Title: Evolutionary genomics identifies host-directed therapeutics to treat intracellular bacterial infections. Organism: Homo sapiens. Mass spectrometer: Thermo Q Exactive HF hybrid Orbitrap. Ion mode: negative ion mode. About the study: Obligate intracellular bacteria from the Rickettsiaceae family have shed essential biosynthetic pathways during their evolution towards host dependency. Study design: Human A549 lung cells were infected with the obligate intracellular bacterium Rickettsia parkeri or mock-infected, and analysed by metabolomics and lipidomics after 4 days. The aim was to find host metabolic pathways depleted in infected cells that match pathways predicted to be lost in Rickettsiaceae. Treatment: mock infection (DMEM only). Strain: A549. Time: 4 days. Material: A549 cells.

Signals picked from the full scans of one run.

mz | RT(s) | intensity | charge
761.554 | 320 | 5.2e5 | -
851.583 | 320 | 3.9e5 | -
610.301 | 320 | 2.4e5 | -
744.565 | 320 | 1.3e6 | 1
796.552 | 320 | 7.5e5 | -
365.342 | 320 | 3.0e5 | -
736.535 | 320 | 2.9e5 | -
269.212 | 320 | 2.8e5 | -
912.519 | 320 | 2.7e5 | -
848.581 | 321 | 7.9e5 | 1
401.291 | 321 | 4.1e5 | -
570.466 | 321 | 7.5e5 | -
808.389 | 321 | 4.6e5 | -
794.373 | 321 | 4.2e5 | -
765.550 | 321 | 3.2e5 | -
572.465 | 321 | 2.9e5 | -
534.489 | 322 | 1.0e6 | 1
756.321 | 322 | 4.8e5 | -
648.483 | 322 | 4.8e5 | -
796.389 | 322 | 4.6e5 | -
784.551 | 322 | 4.6e5 | -
313.079 | 322 | 3.1e5 | -
864.521 | 322 | 2.7e5 | -
1557.122 | 322 | 2.1e5 | -
770.337 | 322 | 6.5e5 | 1
798.566 | 322 | 6.4e5 | -
1520.085 | 322 | 5.9e5 | 1
762.564 | 322 | 5.3e5 | -
267.233 | 322 | 2.6e5 | -
705.568 | 322 | 2.2e5 | -
508.350 | 322 | 2.1e5 | -
577.495 | 323 | 1.5e6 | 1
1574.135 | 323 | 1.2e6 | 1
1560.121 | 323 | 9.7e5 | 1
810.404 | 323 | 5.0e5 | -
743.544 | 323 | 4.8e5 | -
775.599 | 323 | 3.7e5 | -
223.028 | 323 | 3.2e5 | -
761.586 | 323 | 2.6e5 | -
1325.042 | 323 | 2.2e5 | -
708.498 | 323 | 1.0e6 | 1
1446.055 | 323 | 5.1e5 | 1
723.517 | 323 | 3.6e5 | -
835.571 | 323 | 3.1e5 | -
239.059 | 323 | 2.5e5 | -
873.587 | 324 | 9.9e5 | 1
1478.048 | 324 | 3.4e5 | -
788.134 | 324 | 4.7e5 | 3
701.513 | 324 | 3.8e5 | -
782.375 | 324 | 3.8e5 | -
225.402 | 324 | 2.5e5 | -
225.397 | 324 | 2.5e5 | -
283.256 | 324 | 2.4e5 | -
418.326 | 324 | 2.3e5 | -
383.175 | 324 | 2.2e5 | -
826.399 | 324 | 1.9e5 | -
734.537 | 325 | 1.3e6 | 1
754.341 | 325 | 1.0e6 | 1
740.325 | 325 | 8.3e5 | 1
301.797 | 325 | 6.1e5 | -
847.572 | 325 | 4.7e5 | -
307.264 | 325 | 4.4e5 | -
416.310 | 325 | 2.9e5 | -
1578.095 | 325 | 7.3e5 | 1
789.140 | 325 | 2.7e5 | -
812.385 | 325 | 2.5e5 | -
295.228 | 325 | 2.4e5 | -
1586.135 | 325 | 2.0e5 | -
403.307 | 325 | 3.3e5 | -
885.552 | 325 | 2.0e5 | -
1472.069 | 326 | 6.0e5 | -
692.304 | 326 | 5.9e5 | -
1496.069 | 326 | 5.9e5 | 1
1528.061 | 326 | 5.7e5 | 1
1572.122 | 326 | 5.4e5 | 1
737.326 | 326 | 4.3e5 | -
927.599 | 326 | 5.3e5 | 1
899.603 | 326 | 5.0e5 | 1
851.603 | 327 | 1.3e6 | -
1504.057 | 327 | 5.5e5 | 1
1473.072 | 327 | 4.8e5 | -
1499.090 | 327 | 4.0e5 | -
222.396 | 327 | 3.2e5 | -
222.403 | 327 | 2.2e5 | -
222.648 | 327 | 2.1e5 | -
222.653 | 327 | 1.9e5 | -
625.505 | 328 | 2.6e5 | -
836.583 | 328 | 1.4e6 | 1
493.359 | 328 | 4.4e5 | -
570.510 | 328 | 2.8e5 | -
833.583 | 328 | 2.6e5 | -
690.500 | 329 | 1.2e6 | 1
1523.089 | 329 | 5.5e5 | 1
717.519 | 329 | 5.4e5 | -
1480.043 | 329 | 4.4e5 | -
567.511 | 329 | 3.8e5 | -
1554.076 | 329 | 2.9e5 | 1
633.488 | 329 | 2.5e5 | -
553.495 | 329 | 2.3e5 | -
1454.027 | 329 | 2.3e5 | -
1474.077 | 329 | 1.9e5 | -
344.135 | 329 | 3.8e5 | -
670.483 | 329 | 2.3e5 | -
783.568 | 329 | 2.1e5 | -
893.608 | 330 | 3.8e5 | -
556.495 | 330 | 2.6e5 | -
624.504 | 330 | 2.1e5 | -
494.360 | 330 | 2.1e5 | -
507.376 | 330 | 8.8e5 | -
677.534 | 330 | 2.4e5 | -
665.536 | 330 | 2.2e5 | -
1457.077 | 330 | 2.1e5 | -
733.551 | 330 | 6.3e5 | 1
676.529 | 330 | 3.3e5 | -
1481.066 | 330 | 3.2e5 | -
598.489 | 330 | 2.9e5 | -
221.154 | 330 | 2.6e5 | -
797.605 | 331 | 1.6e6 | 1
595.514 | 331 | 1.1e6 | 1
876.614 | 331 | 1.0e6 | 1
534.489 | 331 | 5.7e5 | 1
651.521 | 331 | 3.9e5 | -
578.498 | 331 | 3.2e5 | -
800.319 | 331 | 4.5e5 | -
679.553 | 331 | 3.0e5 | -
789.593 | 331 | 1.9e5 | -
415.307 | 332 | 1.0e6 | -
862.598 | 332 | 5.0e5 | -
1512.051 | 332 | 3.9e5 | 1
768.358 | 332 | 3.0e5 | -
735.518 | 332 | 2.4e5 | -
1456.072 | 332 | 2.3e5 | -
1460.069 | 332 | 2.1e5 | -
1510.084 | 332 | 1.8e5 | 1
301.791 | 332 | 9.4e5 | -
1504.073 | 332 | 6.1e5 | 1
1530.091 | 332 | 5.2e5 | -
445.354 | 332 | 4.1e5 | -
784.352 | 332 | 3.8e5 | -
794.606 | 332 | 2.8e5 | -
798.368 | 333 | 6.2e5 | -
1494.032 | 333 | 3.9e5 | 1
1492.075 | 333 | 3.7e5 | 1
702.365 | 333 | 3.6e5 | -
782.374 | 333 | 3.5e5 | -
659.503 | 333 | 2.8e5 | -
836.284 | 333 | 2.1e5 | -
1438.066 | 333 | 1.9e5 | -
672.417 | 333 | 1.9e5 | -
787.569 | 333 | 1.1e6 | -
327.233 | 333 | 3.4e5 | -
918.623 | 333 | 2.8e5 | -
904.607 | 333 | 2.4e5 | -
730.539 | 333 | 2.1e5 | -
1531.093 | 334 | 5.0e5 | -
1534.117 | 334 | 2.4e5 | -
814.606 | 334 | 2.0e5 | -
1537.065 | 334 | 1.9e5 | -
491.339 | 334 | 1.8e5 | -
1462.030 | 334 | 5.2e5 | -
614.537 | 334 | 3.1e5 | -
236.105 | 334 | 3.0e5 | -
1444.018 | 334 | 2.5e5 | -
280.236 | 334 | 2.1e5 | -
488.360 | 334 | 2.0e5 | -
873.588 | 334 | 1.5e6 | 1
269.249 | 334 | 2.0e5 | -
481.332 | 334 | 1.8e5 | -
836.583 | 335 | 1.2e6 | 1
878.592 | 335 | 3.6e5 | 1
1464.067 | 335 | 2.5e5 | 1
1498.084 | 335 | 2.3e5 | -
705.568 | 335 | 2.3e5 | -
1414.060 | 335 | 2.1e5 | 1
338.197 | 335 | 2.1e5 | -
301.787 | 335 | 6.3e5 | -
758.555 | 335 | 3.3e5 | -
1432.074 | 335 | 2.7e5 | 1
233.154 | 335 | 2.6e5 | -
310.202 | 335 | 2.5e5 | -
726.510 | 336 | 6.1e5 | 1
786.303 | 336 | 5.6e5 | 1
378.276 | 336 | 3.8e5 | -
508.376 | 336 | 2.7e5 | -
1534.130 | 336 | 2.4e5 | 1
413.364 | 336 | 2.1e5 | -
439.379 | 336 | 2.0e5 | -
585.485 | 336 | 9.8e5 | 1
565.496 | 336 | 8.4e5 | 1
558.467 | 336 | 3.7e5 | -
652.524 | 336 | 1.8e5 | -
757.551 | 337 | 7.9e5 | -
522.489 | 337 | 7.3e5 | -
228.070 | 337 | 3.6e5 | -
700.529 | 337 | 3.2e5 | -
1492.120 | 337 | 2.4e5 | 1
1458.089 | 337 | 2.2e5 | -
834.305 | 337 | 5.5e5 | 1
820.289 | 337 | 4.2e5 | -
754.342 | 337 | 2.9e5 | -
1546.145 | 337 | 2.8e5 | 1
1494.146 | 337 | 2.3e5 | -
740.326 | 337 | 2.1e5 | -
780.357 | 337 | 2.0e5 | -
654.541 | 337 | 2.0e5 | -
1490.093 | 337 | 1.9e5 | -
734.514 | 338 | 4.3e5 | -
646.483 | 338 | 2.2e5 | -
552.500 | 338 | 2.1e5 | -
768.555 | 338 | 1.9e5 | -
489.395 | 338 | 3.2e5 | 1
1560.152 | 338 | 3.0e5 | -
772.268 | 338 | 1.7e6 | 1
282.280 | 338 | 5.6e5 | 1
598.506 | 338 | 2.1e5 | -
449.313 | 339 | 1.0e6 | 1
753.528 | 339 | 6.6e5 | -
564.500 | 339 | 6.3e5 | -
419.390 | 339 | 4.7e5 | -
433.335 | 339 | 4.2e5 | -
550.485 | 339 | 3.4e5 | -
1558.135 | 339 | 2.0e5 | -
612.522 | 339 | 1.9e5 | -
786.568 | 339 | 1.6e6 | -
809.583 | 339 | 1.0e6 | 1
750.536 | 339 | 7.9e5 | 1
1509.111 | 339 | 3.2e5 | -
783.568 | 339 | 2.7e5 | -
241.217 | 339 | 2.3e5 | -
227.201 | 340 | 4.4e5 | -
1544.159 | 340 | 3.0e5 | 1
1482.089 | 340 | 2.7e5 | -
798.567 | 340 | 7.1e5 | -
1484.100 | 340 | 2.5e5 | 1
754.533 | 340 | 2.5e5 | -
1571.181 | 340 | 2.4e5 | -
744.528 | 341 | 3.8e5 | -
709.554 | 341 | 3.3e5 | -
790.278 | 341 | 4.3e5 | -
835.600 | 342 | 5.3e5 | -
1494.152 | 342 | 4.6e5 | 1
1480.135 | 342 | 3.3e5 | 1
708.336 | 342 | 1.9e5 | -
596.527 | 342 | 6.0e5 | 1
849.588 | 342 | 4.5e5 | -
775.545 | 342 | 4.2e5 | -
228.901 | 342 | 2.7e5 | -
674.505 | 342 | 1.4e6 | 1
1464.895 | 342 | 7.7e5 | 1
1516.110 | 342 | 4.4e5 | -
1391.065 | 342 | 2.4e5 | -
702.545 | 343 | 8.7e5 | 1
1396.015 | 343 | 6.4e5 | 1
301.787 | 343 | 6.2e5 | -
942.618 | 343 | 4.9e5 | -
228.907 | 343 | 2.8e5 | -
599.501 | 343 | 2.3e5 | -
283.256 | 343 | 2.1e5 | -
702.509 | 343 | 1.7e6 | -
722.149 | 343 | 5.7e5 | 1
765.577 | 343 | 5.6e5 | -
800.319 | 343 | 3.1e5 | -
1561.161 | 343 | 2.6e5 | -
287.994 | 343 | 2.6e5 | -
775.600 | 344 | 1.2e6 | -
301.794 | 344 | 1.1e6 | -
722.862 | 344 | 8.7e5 | 1
785.510 | 344 | 7.9e5 | -
1506.092 | 344 | 7.6e5 | 1
1054.788 | 344 | 6.3e5 | -
907.566 | 344 | 5.6e5 | 1
1517.115 | 344 | 3.6e5 | -
1168.875 | 344 | 2.7e5 | -
309.173 | 344 | 2.6e5 | -
1491.097 | 344 | 2.2e5 | -
1466.099 | 344 | 1.1e6 | 1
722.849 | 344 | 5.3e5 | -
352.213 | 344 | 4.2e5 | -
1453.112 | 344 | 4.2e5 | -
727.988 | 344 | 3.8e5 | -
1533.112 | 344 | 3.7e5 | -
822.439 | 344 | 3.1e5 | -
1438.878 | 344 | 2.8e5 | 1
941.614 | 345 | 8.0e5 | -
646.319 | 345 | 6.0e5 | -
845.602 | 345 | 2.6e5 | -
704.516 | 345 | 2.4e5 | -
704.552 | 345 | 2.2e5 | -
1472.048 | 345 | 1.2e6 | 1
892.608 | 345 | 8.6e5 | 1
1464.048 | 345 | 3.9e5 | 1
804.518 | 345 | 3.1e5 | -
879.594 | 345 | 2.4e5 | -
1261.814 | 346 | 8.8e5 | 1
1532.107 | 346 | 5.3e5 | -
639.521 | 346 | 2.2e5 | -
768.357 | 346 | 2.2e5 | -
903.598 | 346 | 1.1e6 | 1
311.169 | 346 | 8.5e5 | -
875.603 | 346 | 6.3e5 | 1
1492.107 | 346 | 3.5e5 | 1
785.583 | 346 | 8.0e5 | -
1175.778 | 346 | 3.8e5 | 1
1482.090 | 347 | 1.5e6 | 1
718.539 | 347 | 9.1e5 | 1
1526.136 | 347 | 8.8e5 | 1
720.356 | 347 | 7.2e5 | 1
1512.123 | 347 | 6.2e5 | 1
706.341 | 347 | 5.0e5 | -
1536.153 | 347 | 3.8e5 | 1
728.559 | 347 | 2.1e5 | -
894.623 | 347 | 6.2e5 | 1
1235.800 | 347 | 3.3e5 | 1
723.332 | 347 | 3.0e5 | -
267.233 | 347 | 2.3e5 | -
836.583 | 347 | 2.2e5 | -
800.320 | 347 | 2.0e5 | -
681.566 | 347 | 2.0e5 | -
533.422 | 348 | 1.7e6 | 1
1498.065 | 348 | 4.2e5 | 1
881.613 | 348 | 3.0e5 | -
857.609 | 348 | 3.0e5 | -
474.424 | 348 | 2.3e5 | -
1535.137 | 348 | 2.2e5 | -
837.586 | 348 | 2.2e5 | -
326.188 | 348 | 2.1e5 | -
536.396 | 348 | 1.8e5 | -
814.599 | 348 | 1.0e6 | -
798.368 | 348 | 3.1e5 | -
292.192 | 349 | 3.2e5 | -
283.255 | 349 | 2.2e5 | -
828.615 | 349 | 1.5e6 | 1
1552.153 | 349 | 1.1e6 | 1
880.609 | 349 | 4.2e5 | -
679.552 | 349 | 2.8e5 | -
1538.141 | 350 | 9.3e5 | 1
1432.074 | 350 | 2.9e5 | -
1222.937 | 350 | 2.7e5 | -
1508.107 | 350 | 1.0e6 | 1
765.528 | 350 | 4.6e5 | -
439.306 | 350 | 3.4e5 | -
867.597 | 351 | 6.0e5 | -
697.506 | 351 | 5.2e5 | -
387.275 | 351 | 3.0e5 | -
772.530 | 351 | 7.9e5 | 1
746.514 | 351 | 7.7e5 | -
1510.116 | 351 | 7.4e5 | -
819.016 | 351 | 7.0e5 | -
764.582 | 351 | 6.2e5 | -
1562.159 | 352 | 9.4e5 | 1
1459.094 | 352 | 7.8e5 | -
821.565 | 352 | 5.1e5 | -
723.480 | 352 | 4.8e5 | -
818.190 | 352 | 4.2e5 | 3
804.990 | 352 | 3.4e5 | -
1484.103 | 352 | 7.6e5 | 1
817.562 | 352 | 6.9e5 | -
698.848 | 352 | 5.4e5 | -
1500.097 | 352 | 3.9e5 | -
917.605 | 353 | 3.5e5 | -
762.538 | 353 | 1.3e6 | -
866.593 | 353 | 8.8e5 | -
764.525 | 353 | 8.4e5 | -
818.157 | 353 | 4.0e5 | -
826.560 | 353 | 3.3e5 | -
754.540 | 353 | 1.2e6 | 1
1458.091 | 353 | 9.4e5 | -
1561.155 | 353 | 9.0e5 | -
878.629 | 353 | 6.0e5 | -
1511.123 | 353 | 4.3e5 | -
838.560 | 353 | 4.2e5 | -
891.598 | 354 | 6.1e5 | 1
1460.098 | 354 | 4.8e5 | -
1587.170 | 354 | 4.0e5 | -
1550.119 | 354 | 3.8e5 | 1
676.521 | 354 | 3.3e5 | -
1590.170 | 354 | 1.7e6 | 1
1501.104 | 354 | 5.7e5 | -
864.614 | 354 | 3.9e5 | -
1236.025 | 355 | 1.6e6 | 1
301.796 | 355 | 1.0e6 | -
1262.040 | 355 | 8.5e5 | 1
554.516 | 355 | 5.5e5 | -
339.200 | 355 | 5.0e5 | -
297.153 | 355 | 4.1e5 | -
1589.183 | 355 | 3.1e5 | -
1278.036 | 355 | 1.5e6 | 1
1328.051 | 355 | 1.1e6 | 1
620.538 | 355 | 9.4e5 | -
1248.025 | 355 | 7.0e5 | 1
1526.115 | 355 | 5.6e5 | -
851.593 | 355 | 3.4e5 | -
811.598 | 355 | 3.1e5 | -
713.290 | 356 | 1.4e6 | 1
265.148 | 356 | 8.8e5 | -
574.479 | 356 | 6.1e5 | -
791.600 | 356 | 4.5e5 | -
686.271 | 356 | 4.4e5 | -
692.305 | 356 | 3.5e5 | -
621.519 | 356 | 3.2e5 | -
